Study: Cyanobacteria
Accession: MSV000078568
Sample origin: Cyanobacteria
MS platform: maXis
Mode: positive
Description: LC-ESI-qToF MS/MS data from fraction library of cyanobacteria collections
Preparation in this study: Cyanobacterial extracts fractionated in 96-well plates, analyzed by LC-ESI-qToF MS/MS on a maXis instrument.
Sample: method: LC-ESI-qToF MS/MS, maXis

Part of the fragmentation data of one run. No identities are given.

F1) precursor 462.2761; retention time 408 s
m/z|relative abundance
132.096|43
133.079|44
133.102|53
179.979|53
186.883|48
200.876|50
207.225|48
213.015|48
219.092|84
256.142|64
263.318|44
289.147|44
335.133|60
377.204|49
381.142|44
385.409|52
394.227|44
395.295|49
399.255|44
459.269|47
460.254|100
460.284|58

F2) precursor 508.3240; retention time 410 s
m/z|relative abundance
152.102|54
177.112|53
193.799|65
248.108|61
303.127|56
311.083|62
312.176|58
324.893|61
334.157|61
360.168|62
381.154|59
394.239|56
422.020|75
424.079|58
448.220|65
448.253|59
456.256|71
461.224|56
501.834|56
505.240|100
505.479|76
506.259|66

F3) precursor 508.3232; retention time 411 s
m/z|relative abundance
222.077|26
270.308|33
278.999|28
323.087|26
377.243|25
422.098|24
463.977|34
486.319|25
505.248|30
505.371|28
506.245|100

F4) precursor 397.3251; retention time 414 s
m/z|relative abundance
64.931|22
98.031|24
155.077|21
165.124|21
177.120|20
178.977|20
182.125|29
211.094|100
211.123|20
213.091|21
225.093|22
226.100|22
236.164|24
249.192|22
264.120|24
273.179|20
301.108|41
305.938|29
373.403|22
379.280|22
389.139|22
395.299|21

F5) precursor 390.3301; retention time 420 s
m/z|relative abundance
136.072|9
164.099|6
179.127|7
192.108|6
206.146|8
207.157|7
221.169|15
250.174|20
260.197|11
261.168|7
261.203|100
262.176|76
262.208|19
263.175|7
278.207|7
290.212|9
302.205|30
303.206|13
311.253|17
343.220|10
372.288|43
373.291|14

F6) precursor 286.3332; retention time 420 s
m/z|relative abundance
90.930|38
107.069|37
139.039|51
157.988|32
158.058|38
169.048|47
173.049|48
201.076|27
210.187|35
229.103|81
245.142|35
257.246|35
266.831|36
267.182|45
284.286|34
284.325|100
284.354|30

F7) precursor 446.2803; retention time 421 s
m/z|relative abundance
147.116|26
150.064|26
155.081|30
161.088|33
205.121|27
211.169|35
216.132|28
223.087|29
235.122|28
237.192|36
241.163|27
300.907|28
301.829|26
302.871|36
311.190|33
330.232|28
347.206|34
360.092|33
403.317|27
409.347|27
443.334|100
444.334|95

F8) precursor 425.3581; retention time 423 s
m/z|relative abundance
113.017|65
114.022|33
143.028|35
154.062|33
155.078|35
169.037|35
175.112|34
253.135|91
281.209|55
282.214|65
285.184|35
311.216|38
311.255|39
312.194|37
323.220|42
349.304|34
355.275|72
392.235|42
396.285|35
407.309|100
411.699|37
423.426|45

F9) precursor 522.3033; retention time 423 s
m/z|relative abundance
142.085|29
155.064|29
212.121|36
222.015|29
226.947|26
243.173|25
267.188|28
298.165|27
368.163|27
374.904|29
398.133|30
409.682|32
414.178|27
417.262|30
434.231|27
472.924|30
490.214|37
494.257|33
497.159|27
498.496|27
507.984|32
520.241|100

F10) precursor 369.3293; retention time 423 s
m/z|relative abundance
137.130|29
143.083|34
143.176|34
149.049|34
149.131|32
189.156|31
199.083|34
218.109|30
242.166|31
271.110|29
280.174|30
307.181|31
315.151|29
329.032|36
344.193|32
346.931|30
349.278|32
351.226|36
352.316|31
354.374|32
367.220|32
367.279|100

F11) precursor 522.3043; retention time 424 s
m/z|relative abundance
321.176|42
492.236|53
519.347|43
520.242|100

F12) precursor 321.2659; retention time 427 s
m/z|relative abundance
106.933|47
107.084|46
109.097|44
123.114|55
133.107|55
151.102|44
170.110|46
178.091|44
200.138|50
203.968|47
207.139|55
219.115|45
233.154|45
267.175|48
273.941|55
277.130|50
295.271|49
296.682|50
299.899|45
303.224|61
305.248|88
319.220|100
